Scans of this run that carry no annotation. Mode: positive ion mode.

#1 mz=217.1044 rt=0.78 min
strong (>30%): 217.106
medium (5-30%): 183.099 197.099 207.071 109.082 186.068 125.057 170.078 117.076 196.045

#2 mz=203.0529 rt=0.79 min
strong (>30%): 203.053
medium (5-30%): 163.119 186.076 185.045 191.050 195.044 167.110 174.073 184.095 169.048

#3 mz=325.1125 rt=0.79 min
strong (>30%): 163.062 183.098 145.050 85.028 166.084 181.088 308.164 192.082 270.068 202.047

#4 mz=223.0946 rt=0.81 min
strong (>30%): 223.094 211.032
medium (5-30%): 141.964 101.060 183.103 172.098 212.050 213.032 202.087 211.070

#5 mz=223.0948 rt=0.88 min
strong (>30%): 223.094
medium (5-30%): 135.104 160.056 172.083 182.079 183.077 168.080 178.083 142.049 181.034

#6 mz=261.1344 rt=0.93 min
strong (>30%): 261.134 166.983
medium (5-30%): 198.107 244.118 187.027 140.080 130.052 132.104 232.014 135.083

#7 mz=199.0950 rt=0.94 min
strong (>30%): 199.095
medium (5-30%): 181.087 163.079 95.052 170.083 137.097 111.082 152.036 176.059 183.098

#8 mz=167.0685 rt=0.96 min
strong (>30%): 120.081 167.070
medium (5-30%): 143.995 107.052 135.052 108.057 93.073 121.035 123.128 149.094

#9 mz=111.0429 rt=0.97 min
strong (>30%): 111.043
medium (5-30%): 98.014 99.012 88.024 87.005 95.014 78.003

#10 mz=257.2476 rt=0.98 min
strong (>30%): 257.251 199.091 178.064 179.083 242.111 141.044 222.941 190.049 193.075 109.103

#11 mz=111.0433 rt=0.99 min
strong (>30%): 111.044
medium (5-30%): 99.010

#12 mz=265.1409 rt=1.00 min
strong (>30%): 265.141 248.112 206.065 136.074 90.056 176.076 257.078 139.115 153.089 247.136

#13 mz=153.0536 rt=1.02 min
strong (>30%): 153.054 107.052 137.023 135.100 109.026 134.052 110.102 128.991 142.061 125.057

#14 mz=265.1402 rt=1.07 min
strong (>30%): 265.138 248.108 123.075 125.028 197.048 109.066 193.083 247.137 141.096
medium (5-30%): 121.021

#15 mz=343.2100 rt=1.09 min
strong (>30%): 183.098 184.102
medium (5-30%): 181.084 157.086 185.114 341.257 267.097 184.075 237.113 230.070

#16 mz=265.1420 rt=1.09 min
strong (>30%): 157.077 158.999 244.017 97.028 208.076 193.058 247.175 249.005 137.092 120.065

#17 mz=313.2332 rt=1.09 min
strong (>30%): 313.235 183.099 157.082 184.101 185.114 174.076 117.074 186.054 175.084 199.096

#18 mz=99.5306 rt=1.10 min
strong (>30%): 80.993

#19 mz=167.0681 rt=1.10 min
strong (>30%): 167.068 84.961 139.075 141.049
medium (5-30%): 156.030 144.001 156.013 120.084 93.071 145.003

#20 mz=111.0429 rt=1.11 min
strong (>30%): 111.044
medium (5-30%): 99.013 95.012 91.055 93.031
weak (<5%): 83.047

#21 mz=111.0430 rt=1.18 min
strong (>30%): 111.044
medium (5-30%): 96.011 99.010 86.918 85.063
weak (<5%): 99.966

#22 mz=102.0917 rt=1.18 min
strong (>30%): 88.023 102.090
medium (5-30%): 91.024

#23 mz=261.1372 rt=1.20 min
strong (>30%): 132.103 97.068 217.076 191.061 193.089 200.141 231.079 216.066 179.066 227.059

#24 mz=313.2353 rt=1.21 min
strong (>30%): 313.234 157.085 183.098 141.101
medium (5-30%): 180.084 172.077 223.042 165.126 248.127 178.038

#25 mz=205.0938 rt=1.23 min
strong (>30%): 146.062 165.070 123.078 171.103 170.095 165.034 152.075 169.122 168.077 193.061

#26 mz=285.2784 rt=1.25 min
strong (>30%): 114.066 167.068 171.062 155.105 145.022 196.059 217.083 212.056 157.020 111.079

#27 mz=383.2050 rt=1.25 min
strong (>30%): 223.093 183.100 225.113 299.064 147.050 254.103 205.036 317.117 248.093 366.219

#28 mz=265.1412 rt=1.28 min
strong (>30%): 247.242 133.101 265.143 179.087 249.109 205.128 237.058 244.113 116.037 95.088

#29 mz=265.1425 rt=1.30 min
strong (>30%): 265.139 223.048 189.058 249.149 113.065 185.055 259.081 122.030 243.040 204.971

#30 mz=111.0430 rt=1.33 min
strong (>30%): 111.044
medium (5-30%): 102.030 99.010 93.071 100.099

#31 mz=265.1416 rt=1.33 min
strong (>30%): 265.140 88.076 155.068 218.152 223.102 142.102 192.079 123.051 181.098 174.068

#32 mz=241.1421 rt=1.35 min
strong (>30%): 183.099 207.097 105.071 241.140 205.014 138.041 181.084 151.952 223.134 222.125

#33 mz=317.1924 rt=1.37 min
strong (>30%): 157.082 183.098
medium (5-30%): 209.081 181.085 158.088 207.143 274.049 205.142 277.026 299.198

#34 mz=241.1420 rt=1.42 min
strong (>30%): 167.086 127.005 219.102 224.175 151.084 155.072 205.127 195.030 181.125 201.042

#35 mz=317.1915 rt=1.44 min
strong (>30%): 157.082
medium (5-30%): 159.082 183.099 180.095 165.052 139.041 109.103 181.091 179.034 197.073

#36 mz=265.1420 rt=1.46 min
strong (>30%): 265.141 193.083 249.151 120.013 212.041 176.056 186.074 239.034 185.080 180.073

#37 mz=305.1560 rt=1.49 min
strong (>30%): 305.158 220.064 193.086 211.052 242.746 205.045 245.062 119.046 129.052 245.084

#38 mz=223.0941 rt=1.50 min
strong (>30%): 223.094
medium (5-30%): 177.129 206.085 88.114 207.134 200.093 198.135 211.058 213.116 181.076

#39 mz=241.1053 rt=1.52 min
strong (>30%): 241.105 171.085 223.140 157.142 181.085 158.131 181.037 191.086 196.095 166.009

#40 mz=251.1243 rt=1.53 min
strong (>30%): 251.128
medium (5-30%): 109.101 151.110 101.058 150.059 149.011 157.065 123.079 169.066 194.068

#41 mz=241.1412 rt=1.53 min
strong (>30%): 241.142 99.043 183.096 205.008 223.046 102.066 114.041 151.084 181.089 167.068

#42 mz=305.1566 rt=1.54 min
strong (>30%): 147.081 305.160 137.059 238.078 165.129 133.094 156.980 168.072 167.019 186.087

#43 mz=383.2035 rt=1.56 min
strong (>30%): 225.109 223.093 183.097 209.077 181.081 143.105 221.083 252.069 237.107
medium (5-30%): 225.075

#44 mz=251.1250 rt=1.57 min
strong (>30%): 105.066 251.128 126.044 171.088 97.024 180.091 170.124 185.055 201.096 203.040

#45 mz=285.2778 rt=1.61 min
strong (>30%): 285.278 206.067 253.091 178.109 212.088 177.084 252.095 229.050 269.180 97.028

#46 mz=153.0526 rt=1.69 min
strong (>30%): 153.052 125.061 107.089 122.030 141.025 95.088 95.047 106.063 107.955
medium (5-30%): 107.050

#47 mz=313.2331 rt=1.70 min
strong (>30%): 183.100 313.234 157.083 180.085 127.072 205.076 236.080
medium (5-30%): 230.083 123.115 169.122

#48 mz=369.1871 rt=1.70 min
strong (>30%): 183.098 195.068 207.103 211.095 209.078 207.062
medium (5-30%): 254.103 357.116 173.062 232.056

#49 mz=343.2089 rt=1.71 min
strong (>30%): 183.099
medium (5-30%): 184.103 181.084 157.084 327.200 182.085 138.104 178.074
weak (<5%): 88.041 237.101

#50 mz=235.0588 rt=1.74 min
strong (>30%): 235.055 177.134 161.067 120.055 176.933 111.042 207.028 140.036 177.065 143.111

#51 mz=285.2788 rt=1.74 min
strong (>30%): 248.055 152.922 191.111 99.050 245.027 114.090 233.050 206.082 126.102 88.041

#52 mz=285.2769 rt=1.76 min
strong (>30%): 285.278 253.062 151.115 143.106 114.065 89.059 191.083 157.077 180.086 139.054

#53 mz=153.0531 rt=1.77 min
strong (>30%): 135.099 130.061 109.040 134.059 113.967 125.057 140.038 109.105 140.064 125.037

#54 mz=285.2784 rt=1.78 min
strong (>30%): 114.064 114.092 285.277 267.159 179.148 268.975 118.093 95.051 267.013 202.081

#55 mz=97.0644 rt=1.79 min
strong (>30%): 97.066 94.075

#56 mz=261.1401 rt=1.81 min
strong (>30%): 143.106 198.114 132.100 190.059 125.096 245.186 189.080 219.043 208.074 245.161

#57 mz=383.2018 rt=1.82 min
strong (>30%): 225.108 223.095 183.098
medium (5-30%): 209.083 220.115 114.094 152.045 299.026 241.061 251.134

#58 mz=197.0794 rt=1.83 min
strong (>30%): 197.082 179.071 125.058 151.038 95.090
medium (5-30%): 145.053 156.062 97.990 163.076 139.077

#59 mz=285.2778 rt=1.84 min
strong (>30%): 285.282 111.080 239.052 167.073 179.090 198.085 167.014 181.050 199.074 207.101

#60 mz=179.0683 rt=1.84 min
strong (>30%): 179.071 161.055 171.088 143.105 150.035 151.049 134.087 137.054 161.986 125.092

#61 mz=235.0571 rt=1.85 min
strong (>30%): 235.057 160.054 216.163 207.100 217.108 119.087 86.095 122.063 169.048 195.101

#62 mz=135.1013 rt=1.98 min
strong (>30%): 135.103 89.058 116.968 118.093 77.037

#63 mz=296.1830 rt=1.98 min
strong (>30%): 183.100
medium (5-30%): 157.080 257.245 278.191 191.077 261.117 151.109 273.031 277.188 108.092

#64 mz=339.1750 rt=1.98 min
strong (>30%): 183.098 181.084
medium (5-30%): 206.091 180.088 207.064 305.204 322.110 269.128 221.075 264.158

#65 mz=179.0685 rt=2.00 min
strong (>30%): 171.083 179.070 143.105 95.976 153.074
medium (5-30%): 91.070 162.057 138.041 168.085 107.069

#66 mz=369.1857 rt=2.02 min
strong (>30%): 209.079 183.098 211.095
medium (5-30%): 212.087 200.102 95.086 277.085 157.110 206.045 187.119

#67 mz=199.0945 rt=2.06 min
strong (>30%): 181.085 183.100 199.095 153.087 180.114 111.080 99.044 119.087 140.048 183.137

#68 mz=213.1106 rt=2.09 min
strong (>30%): 153.054 213.109 107.046 167.012 143.995 202.089 95.088 121.100 168.013 85.065

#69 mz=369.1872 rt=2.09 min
strong (>30%): 183.101 209.077 278.148
medium (5-30%): 211.031 227.110 351.286 107.087 109.028 204.109 214.110

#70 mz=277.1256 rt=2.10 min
strong (>30%): 277.128 259.115 180.086 109.103 183.065 169.053 237.065 172.995 177.155 193.078

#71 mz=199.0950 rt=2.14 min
strong (>30%): 199.093 181.084 140.052 157.090 151.040 109.104 166.073 180.089 153.091 169.066

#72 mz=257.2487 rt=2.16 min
strong (>30%): 180.095 123.123 167.135 170.078 124.081 143.108 147.074 165.060 239.129 220.115

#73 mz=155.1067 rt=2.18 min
strong (>30%): 155.108 95.048 137.096 126.093 95.087 109.064 147.030 79.056 152.065 119.084

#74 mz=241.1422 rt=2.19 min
strong (>30%): 183.099 241.139 181.084 89.062 228.139 222.161 224.163 179.092 223.134 139.070

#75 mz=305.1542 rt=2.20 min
strong (>30%): 305.158 137.062
medium (5-30%): 270.958 224.133 188.067 303.297 150.108 99.042 145.103 178.075

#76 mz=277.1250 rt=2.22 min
strong (>30%): 277.127 231.076 240.163 273.043 260.067 199.080 212.085
medium (5-30%): 188.061 233.017 259.074

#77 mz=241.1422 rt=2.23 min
strong (>30%): 241.141 181.050 223.096 164.052 86.064 123.047 168.080 225.074 222.063 182.138

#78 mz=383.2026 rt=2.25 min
strong (>30%): 223.095 225.110 183.098 181.084
medium (5-30%): 209.081 224.098 169.053 303.156 251.127 309.121

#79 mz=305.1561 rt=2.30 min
strong (>30%): 305.156
medium (5-30%): 137.059 194.093 297.053 209.035 173.092 181.088 93.069 125.095 303.150

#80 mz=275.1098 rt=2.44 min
strong (>30%): 275.110
medium (5-30%): 229.071 123.082 258.112 116.110 258.176 111.080 198.172 177.020 239.130

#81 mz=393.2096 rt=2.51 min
strong (>30%): 393.209 303.086
medium (5-30%): 209.075 195.097 304.091 151.040 223.096 97.030 217.091 391.145

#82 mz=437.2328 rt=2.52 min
strong (>30%): 437.235
medium (5-30%): 251.124 225.113 233.147 183.102 254.102 261.136 298.133 179.071 239.111

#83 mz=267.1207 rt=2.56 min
strong (>30%): 267.120 249.114 231.128
medium (5-30%): 249.149 248.088 250.111 187.073 202.081 175.042 161.205

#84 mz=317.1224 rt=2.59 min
strong (>30%): 175.095 209.083 281.098 197.083 182.056 194.055 170.056 299.177 205.088 263.145

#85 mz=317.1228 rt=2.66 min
strong (>30%): 197.081 209.081 263.147 182.056 251.093 179.034 175.096 167.070 227.090 87.045

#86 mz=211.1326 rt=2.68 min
strong (>30%): 211.135 193.119 153.090 193.084 165.092 138.043 151.084 121.105 113.092 193.049

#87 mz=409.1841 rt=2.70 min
strong (>30%): 223.093 209.079 304.090 409.184 210.082 211.095
medium (5-30%): 225.112 191.067 407.178 391.089

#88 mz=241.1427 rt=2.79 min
strong (>30%): 241.140 97.065 187.092 181.087 225.151 232.092 195.144 153.062 113.099 177.982

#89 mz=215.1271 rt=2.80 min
strong (>30%): 215.126
medium (5-30%): 197.060 173.079 107.046 199.136 179.104 147.083 169.125 179.143 111.083

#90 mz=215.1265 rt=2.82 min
strong (>30%): 215.127
medium (5-30%): 199.096 198.124 198.148 197.120 110.072 168.113 129.059 156.115 203.068

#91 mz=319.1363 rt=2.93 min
strong (>30%): 319.136
medium (5-30%): 228.092 281.101 178.066 194.059 264.090 209.081 197.080 261.127 182.059

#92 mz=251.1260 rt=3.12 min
strong (>30%): 251.126
medium (5-30%): 177.053 193.128 120.085 178.101 187.085 222.081 86.060 123.122 215.098

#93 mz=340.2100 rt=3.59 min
strong (>30%): 133.086 89.059 177.113 155.099
medium (5-30%): 102.068 124.080 221.138 199.125 80.055 111.074

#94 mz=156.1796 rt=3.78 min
strong (>30%): 156.179 109.130 137.136 139.109 127.151 86.088 95.117 137.100 85.088 115.106

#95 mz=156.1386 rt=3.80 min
strong (>30%): 85.064 156.136 109.101 121.099
medium (5-30%): 97.064 137.092 95.084 124.968 110.106 137.127

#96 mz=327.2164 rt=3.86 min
strong (>30%): 143.108 93.071 125.096 309.204 273.186 291.195 85.065 182.120 153.093 81.070

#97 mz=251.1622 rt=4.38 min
strong (>30%): 251.163
medium (5-30%): 165.090 133.101 233.155 157.105 81.038 161.141 209.087 85.069 101.026

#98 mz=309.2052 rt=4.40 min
strong (>30%): 309.203 291.196 275.198 292.196 293.212 227.164 291.158 125.095 95.086 181.122

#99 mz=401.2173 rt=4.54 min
strong (>30%): 401.216 399.307
medium (5-30%): 285.167 227.129 111.080 125.094 191.151 109.100 381.252 171.103

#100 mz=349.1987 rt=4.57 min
strong (>30%): 349.197
medium (5-30%): 101.060 347.187 333.206 171.117 331.188 293.194 173.115 135.113 195.135

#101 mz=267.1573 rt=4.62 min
strong (>30%): 267.157
medium (5-30%): 149.130 249.149 151.073 215.179 209.117 183.105 250.107 139.073 135.116

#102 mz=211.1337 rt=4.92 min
strong (>30%): 211.131 133.104
medium (5-30%): 119.087 193.122 111.043 157.105 153.089 135.117 208.099 155.104

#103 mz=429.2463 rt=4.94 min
strong (>30%): 429.246 395.279 377.266 183.102 411.234 427.259 412.237 396.283 95.088
medium (5-30%): 133.066

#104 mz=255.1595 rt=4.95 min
strong (>30%): 149.095 195.137 93.070 159.116 237.148 237.183 140.083 237.221 172.096 193.123

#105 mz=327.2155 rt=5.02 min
strong (>30%): 125.097 309.207 293.214 327.215 95.087 309.157 147.112 135.081 311.219 179.103

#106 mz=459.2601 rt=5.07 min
strong (>30%): 441.247 253.144 151.109 271.153 189.124 227.129 423.234 245.140 125.096 176.114

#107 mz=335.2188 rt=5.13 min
strong (>30%): 335.219
medium (5-30%): 133.085 333.205 89.060 237.123 317.205 281.117 255.201 315.194 301.172

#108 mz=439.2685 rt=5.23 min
strong (>30%): 439.270 165.090
medium (5-30%): 153.090 437.219 119.086 103.077 183.102 419.243 109.067 175.115

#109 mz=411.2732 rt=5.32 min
strong (>30%): 409.254 393.263 171.137 411.274
medium (5-30%): 97.099 223.134 143.102 211.128 127.111 109.099

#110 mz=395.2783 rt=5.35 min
strong (>30%): 393.264 393.225 377.329 378.271 377.267 379.244 376.251 359.254 267.122 131.085

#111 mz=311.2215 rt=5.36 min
strong (>30%): 275.198 293.209 311.218 295.229 95.089 99.045 175.113 277.216 161.135 209.119

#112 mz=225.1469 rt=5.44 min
strong (>30%): 225.145 209.150 151.115 119.083 127.113 183.145
medium (5-30%): 147.118 207.138 97.101 109.101

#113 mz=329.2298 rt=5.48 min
strong (>30%): 329.230
medium (5-30%): 295.229 156.064 273.187 254.130 277.219 107.085 193.123 312.232 251.203

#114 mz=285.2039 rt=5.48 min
strong (>30%): 285.204
medium (5-30%): 267.190 249.183 221.191 149.140 213.131 137.103 130.125 129.097 198.239

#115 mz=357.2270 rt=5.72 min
strong (>30%): 357.222 305.251 119.087 355.272 111.082 153.084 185.098 355.234 195.138 260.154

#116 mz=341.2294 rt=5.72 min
strong (>30%): 341.229 299.164 305.242
medium (5-30%): 95.086 325.206 219.136 339.246 137.096 325.239 281.170

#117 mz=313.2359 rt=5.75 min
strong (>30%): 313.238 121.103 195.138 294.211 277.212 296.224 293.209 295.221
medium (5-30%): 311.228 249.224

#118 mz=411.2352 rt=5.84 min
strong (>30%): 411.235
medium (5-30%): 145.103 137.093 409.348 393.258 318.212 211.093 409.227 305.128 374.279

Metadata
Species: Homo sapiens
Mass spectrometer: maXis
Material: house floor surface swab
Study: Amazon urbanization skin and environmental samples
Keywords: Amazon, skin, environment, urbanization
